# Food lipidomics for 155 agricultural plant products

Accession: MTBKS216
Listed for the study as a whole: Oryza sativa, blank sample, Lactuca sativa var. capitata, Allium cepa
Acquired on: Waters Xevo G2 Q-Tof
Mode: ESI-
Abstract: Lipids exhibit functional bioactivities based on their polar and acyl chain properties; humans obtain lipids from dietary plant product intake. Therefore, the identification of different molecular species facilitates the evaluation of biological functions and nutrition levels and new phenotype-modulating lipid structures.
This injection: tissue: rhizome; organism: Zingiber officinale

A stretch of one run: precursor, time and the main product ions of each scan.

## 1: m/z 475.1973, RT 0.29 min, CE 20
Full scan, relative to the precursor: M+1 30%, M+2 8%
135.049 27
137.022 39
138.026 55
150.029 22
151.040 39
160.146 23
162.029 77
177.059 45
203.071 80
204.078 34
217.089 28
263.241 22
340.132 100
355.155 75
373.160 27
391.173 37
400.140 81
415.181 60

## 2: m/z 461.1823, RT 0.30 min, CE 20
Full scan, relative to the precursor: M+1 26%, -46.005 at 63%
122.034 35
137.026 86
147.050 39
152.044 30
161.061 31
177.051 48
187.075 71
189.093 97
189.147 34
191.072 28
203.068 39
204.080 63
222.088 36
224.039 43
341.130 100
344.121 83
401.156 55
461.184 71

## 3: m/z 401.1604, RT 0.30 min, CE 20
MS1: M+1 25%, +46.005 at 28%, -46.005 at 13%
121.026 32
121.038 25
123.044 34
135.047 78
138.036 32
151.038 58
159.043 45
163.035 27
164.054 31
166.026 24
177.058 100
187.073 56
191.100 50
202.056 38
219.106 35
311.130 39
343.150 63
401.163 29

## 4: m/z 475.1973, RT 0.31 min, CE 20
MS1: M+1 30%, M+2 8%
151.040 21
152.046 16
162.026 35
163.044 21
173.063 15
177.055 56
187.070 20
190.057 16
203.073 16
340.126 44
340.147 18
341.139 15
355.154 38
356.157 22
373.167 20
400.151 21
415.174 35
475.191 100

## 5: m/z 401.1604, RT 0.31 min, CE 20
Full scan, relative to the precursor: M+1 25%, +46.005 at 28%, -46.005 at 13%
122.041 22
135.042 67
135.175 24
137.024 22
147.041 26
151.041 61
161.064 57
163.041 26
177.046 48
177.063 100
192.074 25
193.091 25
202.066 29
219.107 24
341.143 26
342.132 61
343.159 59
361.165 23

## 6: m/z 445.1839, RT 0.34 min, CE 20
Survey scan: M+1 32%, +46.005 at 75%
121.019 23
122.044 51
135.046 21
147.053 23
161.059 39
174.954 24
187.082 36
188.074 34
188.085 40
217.094 38
263.124 41
315.180 21
316.192 46
325.148 34
326.135 86
343.167 27
361.170 60
385.159 100

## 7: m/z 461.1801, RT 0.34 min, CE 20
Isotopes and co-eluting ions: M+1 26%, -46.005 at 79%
122.034 38
135.042 27
151.037 32
161.059 73
163.032 28
163.042 21
164.041 24
177.061 30
187.077 64
189.087 100
203.072 21
263.126 18
271.027 18
312.352 32
341.127 35
342.148 19
401.155 69
402.174 42

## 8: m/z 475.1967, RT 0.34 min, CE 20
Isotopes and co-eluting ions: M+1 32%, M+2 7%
135.042 21
137.021 53
151.041 26
159.050 28
161.062 49
162.035 100
163.037 28
175.041 29
177.054 36
178.069 37
203.074 38
340.134 24
355.149 45
358.142 43
415.180 52
416.166 30
461.185 25
475.195 99

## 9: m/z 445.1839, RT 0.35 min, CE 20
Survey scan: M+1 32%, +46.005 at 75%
101.016 100
101.024 14
122.039 17
135.049 11
137.050 57
152.039 13
159.045 13
162.032 12
166.019 11
179.070 11
187.067 14
189.082 15
218.062 19
234.081 12
325.139 81
326.150 15
343.146 27
385.168 14

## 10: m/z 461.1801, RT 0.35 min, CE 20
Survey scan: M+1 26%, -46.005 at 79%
136.051 23
138.029 45
161.055 32
163.044 24
177.053 30
178.061 27
187.078 100
188.088 27
190.070 64
191.067 45
203.057 26
203.072 44
204.077 32
326.126 27
341.130 62
342.149 27
401.168 89
402.160 23

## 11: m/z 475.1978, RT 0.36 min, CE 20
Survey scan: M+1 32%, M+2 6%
136.019 28
137.025 24
149.069 15
151.039 20
152.051 17
162.035 19
163.040 22
175.082 28
177.053 26
203.080 23
204.078 27
323.122 15
340.129 100
355.157 50
356.169 19
400.147 68
415.173 63
475.194 83

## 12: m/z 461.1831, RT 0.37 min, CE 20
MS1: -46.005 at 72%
135.040 39
137.024 52
138.029 69
151.037 71
152.049 100
152.102 34
163.036 26
178.064 53
187.073 31
188.074 27
190.061 65
203.065 47
204.077 29
233.085 34
326.125 36
341.139 59
402.165 43
461.187 37

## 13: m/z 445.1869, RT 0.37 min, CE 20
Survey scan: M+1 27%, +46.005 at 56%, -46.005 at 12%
122.041 58
135.044 62
146.033 19
147.041 45
159.028 20
161.062 100
162.058 29
165.064 27
173.068 40
189.085 20
248.096 39
278.076 23
325.146 78
327.142 28
343.123 35
343.149 23
361.153 22
385.167 62

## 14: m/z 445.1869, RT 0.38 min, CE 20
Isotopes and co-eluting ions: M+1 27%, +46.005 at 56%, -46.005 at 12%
122.028 42
161.071 64
174.064 69
181.054 89
187.076 54
189.095 62
203.110 69
206.089 54
221.126 100
325.137 87
325.160 66
343.149 81
362.172 47
385.145 56
387.137 53
403.186 47
433.111 45
445.193 63

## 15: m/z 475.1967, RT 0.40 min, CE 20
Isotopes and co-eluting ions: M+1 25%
137.024 39
151.039 92
160.053 45
162.033 99
163.038 82
164.049 86
166.057 100
203.071 67
204.082 47
278.980 84
340.124 64
340.145 47
341.140 71
355.150 78
355.169 81
358.150 49
400.149 90
415.177 64

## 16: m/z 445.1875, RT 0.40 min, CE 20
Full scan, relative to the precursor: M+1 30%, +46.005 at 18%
121.029 95
122.037 68
162.071 57
177.051 91
187.081 52
236.104 41
261.990 50
310.132 48
316.178 50
325.148 69
326.147 43
328.138 95
361.158 79
385.142 54
385.172 72
387.162 41
405.170 69
445.183 100

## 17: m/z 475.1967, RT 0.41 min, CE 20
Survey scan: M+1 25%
138.033 31
151.036 51
162.028 38
177.055 62
187.080 26
203.074 35
220.109 26
222.950 65
263.125 27
278.139 44
339.116 41
340.127 27
340.153 27
341.118 27
355.157 58
373.172 36
460.185 54
475.196 100

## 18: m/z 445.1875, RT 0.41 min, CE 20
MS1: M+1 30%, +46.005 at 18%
121.028 23
122.037 100
146.040 16
147.051 23
148.061 18
151.041 18
164.044 26
177.092 17
187.069 27
189.101 27
190.083 41
191.037 12
235.076 15
325.136 54
326.152 15
343.162 26
367.064 25
385.149 88

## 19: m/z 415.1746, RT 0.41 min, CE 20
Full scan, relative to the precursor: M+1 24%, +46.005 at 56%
119.026 100
136.049 14
138.028 22
152.050 13
161.052 95
162.027 31
174.075 18
176.050 62
178.921 16
186.068 14
189.100 19
191.067 38
205.095 21
207.105 17
217.081 22
266.949 29
313.149 38
340.139 21

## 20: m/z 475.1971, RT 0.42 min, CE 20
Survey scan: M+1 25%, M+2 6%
138.030 62
147.052 36
151.039 62
161.058 87
162.036 69
163.042 82
177.053 37
187.075 39
190.062 29
203.072 52
340.128 35
355.158 66
356.123 36
373.175 32
400.143 100
400.164 64
415.168 57
418.162 34

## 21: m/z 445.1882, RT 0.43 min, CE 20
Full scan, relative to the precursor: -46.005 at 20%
147.047 34
151.038 40
161.062 31
162.078 26
163.075 12
173.066 13
177.050 34
187.081 68
203.068 17
205.085 16
264.970 15
325.143 100
326.156 24
343.153 23
361.157 13
385.158 19
403.165 16
405.203 15

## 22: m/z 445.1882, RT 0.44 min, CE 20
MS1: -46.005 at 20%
108.021 26
122.038 30
147.045 19
159.045 31
161.059 39
164.081 25
187.074 38
211.136 19
236.936 21
310.116 17
325.145 53
326.150 29
343.157 51
386.151 17
386.178 21
390.170 19
434.076 22
445.186 100

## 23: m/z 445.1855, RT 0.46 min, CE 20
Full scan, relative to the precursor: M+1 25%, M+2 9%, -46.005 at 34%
105.068 18
121.030 39
148.048 27
150.034 21
161.062 67
165.064 20
173.060 18
190.082 18
203.074 35
218.095 23
251.123 30
325.138 25
343.146 25
354.022 18
372.159 30
385.156 100
390.167 17
445.190 18

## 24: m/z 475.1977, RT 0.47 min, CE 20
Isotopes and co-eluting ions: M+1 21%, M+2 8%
162.029 50
176.956 100
177.057 67
189.060 71
210.079 57
215.115 39
225.938 34
279.146 30
333.062 39
340.143 60
355.141 77
355.155 37
379.161 100
400.040 67
415.234 65
416.245 34
420.040 46
475.201 31

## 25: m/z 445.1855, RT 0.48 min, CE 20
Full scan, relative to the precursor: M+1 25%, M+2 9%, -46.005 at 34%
122.033 23
131.049 24
134.039 23
136.055 96
189.099 39
249.012 27
280.195 53
285.204 33
323.057 24
325.136 50
326.140 39
343.164 100
374.981 29
384.065 26
385.191 45
386.178 80
387.057 23
426.072 30

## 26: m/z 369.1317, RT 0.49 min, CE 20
121.029 45
131.058 68
148.050 63
149.060 41
160.021 53
161.023 87
162.037 50
172.010 53
175.034 42
176.044 83
177.058 42
178.069 42
190.078 59
191.071 37
193.088 43
204.042 73
260.119 44
313.143 100

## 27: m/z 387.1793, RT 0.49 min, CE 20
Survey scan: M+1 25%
108.022 26
109.064 22
121.033 24
122.041 19
148.049 16
161.053 98
163.075 16
170.981 19
176.050 17
179.038 23
192.055 17
286.201 100
304.932 27
327.162 79
328.109 18
328.172 16
330.058 38
387.180 23

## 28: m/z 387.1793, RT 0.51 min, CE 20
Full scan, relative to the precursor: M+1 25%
122.036 14
127.865 15
135.040 33
135.049 100
138.034 12
158.930 13
161.061 32
165.050 11
165.059 14
166.055 11
176.041 56
230.975 13
274.088 22
285.168 17
298.221 44
327.162 46
327.214 12
328.167 14

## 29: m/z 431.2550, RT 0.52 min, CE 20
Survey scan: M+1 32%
106.063 13
140.117 33
157.065 21
163.072 28
165.059 100
189.088 33
219.186 17
235.173 33
260.916 16
268.219 17
280.203 20
286.214 16
298.215 90
299.185 14
299.218 29
299.254 18
316.231 71
431.257 45

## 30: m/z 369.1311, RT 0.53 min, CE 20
122.029 23
123.051 36
133.027 45
138.038 48
147.032 23
163.038 33
175.047 22
178.061 23
188.087 29
190.070 17
195.049 18
204.039 18
216.051 25
243.133 26
268.051 66
280.206 24
309.994 100
312.175 33

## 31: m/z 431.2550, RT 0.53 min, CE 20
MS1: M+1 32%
114.017 94
122.034 96
122.044 20
156.900 36
189.090 30
224.972 28
268.218 69
280.205 62
298.215 100
299.220 26
311.118 42
316.154 35
316.230 41
317.248 33
325.235 26
344.247 22
371.152 24
415.046 21

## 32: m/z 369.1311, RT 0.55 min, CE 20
117.005 10
119.048 6
120.079 20
125.021 8
134.039 7
137.023 16
187.037 12
187.070 13
205.088 8
212.875 100
212.913 6
213.930 11
217.057 10
231.010 10
298.076 9
298.217 7
313.153 15
355.103 9

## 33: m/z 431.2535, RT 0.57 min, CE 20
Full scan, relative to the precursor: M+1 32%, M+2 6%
114.019 34
122.035 27
148.053 14
156.958 17
161.062 13
189.096 24
189.944 17
253.177 70
270.227 12
275.975 12
281.219 27
286.193 14
286.207 14
288.215 22
299.219 14
316.231 100
317.246 20
345.040 18

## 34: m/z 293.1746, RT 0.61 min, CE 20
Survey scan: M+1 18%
239.030 100

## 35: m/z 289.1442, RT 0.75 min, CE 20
117.033 13
118.031 19
132.017 60
133.036 15
139.007 13
149.061 52
151.035 13
155.104 23
175.020 20
175.042 75
176.046 52
178.071 100
190.097 43
192.072 11
206.118 11
237.017 81
274.106 79
274.117 37

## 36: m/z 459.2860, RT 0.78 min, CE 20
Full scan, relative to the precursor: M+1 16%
114.021 62
115.009 3
193.152 5
201.049 9
205.976 5
233.858 3
238.088 3
254.183 4
260.170 4
280.214 10
298.217 100
299.217 17
352.667 14
369.248 14
371.266 4
397.286 3
404.250 4
415.303 7

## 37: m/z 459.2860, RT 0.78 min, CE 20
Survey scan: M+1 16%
106.072 4
182.104 5
193.150 4
202.065 6
244.907 3
264.183 5
280.216 10
284.205 56
285.196 7
298.217 100
299.225 32
341.236 4
342.236 4
353.228 3
369.258 23
415.297 12
426.117 4
459.289 16

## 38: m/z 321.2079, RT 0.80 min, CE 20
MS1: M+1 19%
127.864 36
136.054 32
178.845 100
321.211 43

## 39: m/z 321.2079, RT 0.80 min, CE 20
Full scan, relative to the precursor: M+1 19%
107.044 41
136.057 95
146.039 100
228.826 57

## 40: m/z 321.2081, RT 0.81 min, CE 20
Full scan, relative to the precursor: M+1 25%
127.115 100
135.047 70

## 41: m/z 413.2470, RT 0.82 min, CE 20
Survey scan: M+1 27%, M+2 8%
120.086 7
125.876 5
131.084 5
134.032 5
184.109 9
209.042 10
238.969 24
246.904 6
260.921 11
266.906 6
298.215 100
299.224 11
300.222 6
326.259 5
369.269 21
398.006 10
398.070 57
413.244 10

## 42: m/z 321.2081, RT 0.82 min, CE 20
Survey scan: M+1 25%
167.143 100
219.171 90

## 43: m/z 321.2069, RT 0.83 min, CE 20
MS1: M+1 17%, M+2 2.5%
135.038 66
199.072 69
204.998 76
281.167 100

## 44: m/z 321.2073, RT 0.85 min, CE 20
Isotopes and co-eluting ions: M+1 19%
205.863 100

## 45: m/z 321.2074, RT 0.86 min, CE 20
127.107 50
281.153 100

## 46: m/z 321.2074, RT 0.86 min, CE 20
183.009 100

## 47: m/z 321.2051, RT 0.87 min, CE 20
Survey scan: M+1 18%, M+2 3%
135.040 100
188.550 100

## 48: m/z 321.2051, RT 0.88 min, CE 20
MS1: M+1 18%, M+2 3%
178.058 27
186.936 19
203.848 59
215.909 35
237.176 100
243.837 18

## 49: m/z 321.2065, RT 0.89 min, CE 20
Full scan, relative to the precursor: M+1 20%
102.747 52
270.088 43
305.066 100

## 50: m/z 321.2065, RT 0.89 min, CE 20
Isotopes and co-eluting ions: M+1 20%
148.897 100
178.830 21
182.837 49
183.009 24
278.071 16

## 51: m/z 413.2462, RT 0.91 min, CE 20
114.017 16
114.025 15
149.077 17
160.061 17
176.051 6
176.096 9
191.037 8
242.903 7
259.908 11
280.171 6
282.224 6
298.176 6
298.218 100
299.232 26
301.226 14
368.244 7
370.251 34
371.274 9

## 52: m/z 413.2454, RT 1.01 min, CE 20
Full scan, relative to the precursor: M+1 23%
107.069 17
149.062 8
158.059 7
162.038 10
212.842 13
219.182 10
236.984 7
280.200 13
280.231 8
281.211 19
283.226 13
285.206 8
298.219 100
300.240 17
344.248 11
369.259 63
370.220 14
373.282 13

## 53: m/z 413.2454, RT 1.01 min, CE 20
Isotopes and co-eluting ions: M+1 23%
114.020 30
114.111 12
175.070 17
205.161 18
217.155 14
219.171 64
220.169 15
260.919 7
276.933 7
280.213 28
298.217 100
299.221 23
300.228 75
364.014 11
369.245 45
370.260 7
370.288 12
371.254 12

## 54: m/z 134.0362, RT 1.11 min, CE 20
134.034 100

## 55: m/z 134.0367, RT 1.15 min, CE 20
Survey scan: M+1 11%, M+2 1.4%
134.035 100

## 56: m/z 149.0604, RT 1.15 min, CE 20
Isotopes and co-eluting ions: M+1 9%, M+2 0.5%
134.043 100
149.058 9

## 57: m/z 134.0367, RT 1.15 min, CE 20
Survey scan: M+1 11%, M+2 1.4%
106.041 100

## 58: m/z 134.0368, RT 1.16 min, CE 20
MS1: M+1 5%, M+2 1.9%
106.039 100

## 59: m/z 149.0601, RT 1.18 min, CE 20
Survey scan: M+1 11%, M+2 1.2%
134.035 100

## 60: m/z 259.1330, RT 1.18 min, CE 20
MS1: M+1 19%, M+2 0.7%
125.828 69
178.900 62
180.484 100
